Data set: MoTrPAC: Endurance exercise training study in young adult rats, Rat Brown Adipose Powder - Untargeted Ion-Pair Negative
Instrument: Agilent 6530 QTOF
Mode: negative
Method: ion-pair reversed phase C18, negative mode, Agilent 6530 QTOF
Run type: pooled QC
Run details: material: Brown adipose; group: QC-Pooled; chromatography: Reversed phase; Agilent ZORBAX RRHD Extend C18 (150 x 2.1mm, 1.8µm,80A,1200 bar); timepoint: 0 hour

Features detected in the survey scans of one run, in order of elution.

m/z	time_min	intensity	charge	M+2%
633.026	6.83	2.7e3	-	-
585.029	6.83	2.2e3	-	-
389.037	6.85	8.9e3	-	-
311.072	6.85	7.1e3	-	-
439.030	6.85	6.0e3	-	-
495.080	6.85	5.7e3	-	-
565.058	6.85	5.4e3	1	-
481.127	6.85	5.2e3	-	-
445.048	6.85	5.2e3	-	-
557.113	6.85	5.2e3	-	-
391.035	6.85	5.0e3	-	-
601.140	6.85	5.0e3	-	-
513.088	6.85	4.9e3	-	-
345.012	6.85	4.5e3	-	-
619.112	6.85	4.5e3	-	-
393.076	6.85	4.2e3	-	-
583.031	6.85	4.1e3	-	-
437.101	6.85	4.0e3	-	-
449.057	6.85	4.0e3	-	-
515.065	6.85	3.9e3	-	-
220.977	6.85	2.7e3	-	-
300.985	6.85	2.6e3	-	-
323.029	6.85	2.2e3	-	-
621.108	6.85	2.1e3	-	-
857.203	6.85	2.0e3	-	-
426.077	6.87	5.8e3	-	-
185.043	6.87	5.7e3	-	-
218.982	6.87	5.2e3	-	-
189.041	6.87	4.3e3	-	-
469.057	6.87	4.2e3	-	-
521.034	6.87	2.6e3	-	-
188.018	6.87	2.6e3	-	-
477.009	6.87	2.4e3	-	-
427.014	6.87	2.2e3	-	-
308.030	6.87	2.2e3	-	-
347.008	6.87	2.1e3	-	-
382.992	6.87	2.1e3	-	-
132.924	6.88	8.6e3	-	-
346.056	6.88	4.8e3	1	-
382.052	6.88	4.2e3	-	-
160.843	6.88	3.4e3	-	-
425.029	6.88	3.0e3	-	-
486.042	6.88	2.6e3	-	-
467.021	6.88	2.5e3	-	-
743.122	6.88	2.5e3	-	-
267.046	6.88	2.0e3	-	-
115.921	6.90	4.8e3	-	-
346.058	6.90	3.9e3	1	-
374.050	6.90	2.9e3	-	-
338.031	6.92	7.8e3	-	-
467.074	6.92	7.6e3	-	-
324.007	6.92	5.3e3	-	-
330.024	6.92	5.2e3	-	-
489.055	6.92	4.2e3	-	-
321.087	6.92	4.0e3	-	-
544.032	6.92	3.9e3	-	-
412.025	6.92	3.3e3	-	-
549.022	6.92	3.1e3	-	-
450.036	6.92	2.9e3	-	-
532.032	6.92	2.6e3	-	-
530.002	6.92	2.3e3	-	-
278.031	6.92	2.3e3	-	-
425.977	6.92	2.3e3	-	-
106.981	6.92	2.1e3	-	-
442.015	6.92	2.0e3	-	-
248.021	6.93	1.0e4	-	-
406.010	6.93	8.5e3	1	-
250.996	6.93	8.0e3	-	-
555.034	6.93	6.5e3	-	-
79.958	6.93	6.3e3	-	-
1087.022	6.93	4.6e3	-	-
281.959	6.93	4.1e3	-	-
437.028	6.93	4.1e3	-	-
423.985	6.93	3.3e3	-	-
488.011	6.93	3.2e3	-	-
463.997	6.93	2.9e3	-	-
534.252	6.93	2.8e3	-	-
474.982	6.93	2.5e3	-	-
584.268	6.93	2.5e3	-	-
457.986	6.93	2.4e3	-	-
324.087	6.93	2.4e3	-	-
285.978	6.93	2.2e3	-	-
371.000	6.93	2.1e3	-	-
533.051	6.95	7.5e3	-	-
455.146	6.95	7.1e3	-	-
560.022	6.95	3.8e3	-	-
571.002	6.95	3.2e3	-	-
489.002	6.95	3.1e3	-	-
577.015	6.95	2.9e3	-	-
381.999	6.95	2.7e3	-	-
700.253	6.95	2.7e3	-	-
283.955	6.95	2.7e3	-	-
409.992	6.95	2.1e3	-	-
319.951	6.95	2.1e3	-	-
465.954	6.95	2.0e3	-	-
733.061	6.97	9.6e3	1	25
755.042	6.97	8.3e3	1	-
372.047	6.97	7.0e3	-	-
777.026	6.97	4.5e3	-	-
403.976	6.97	4.0e3	-	-
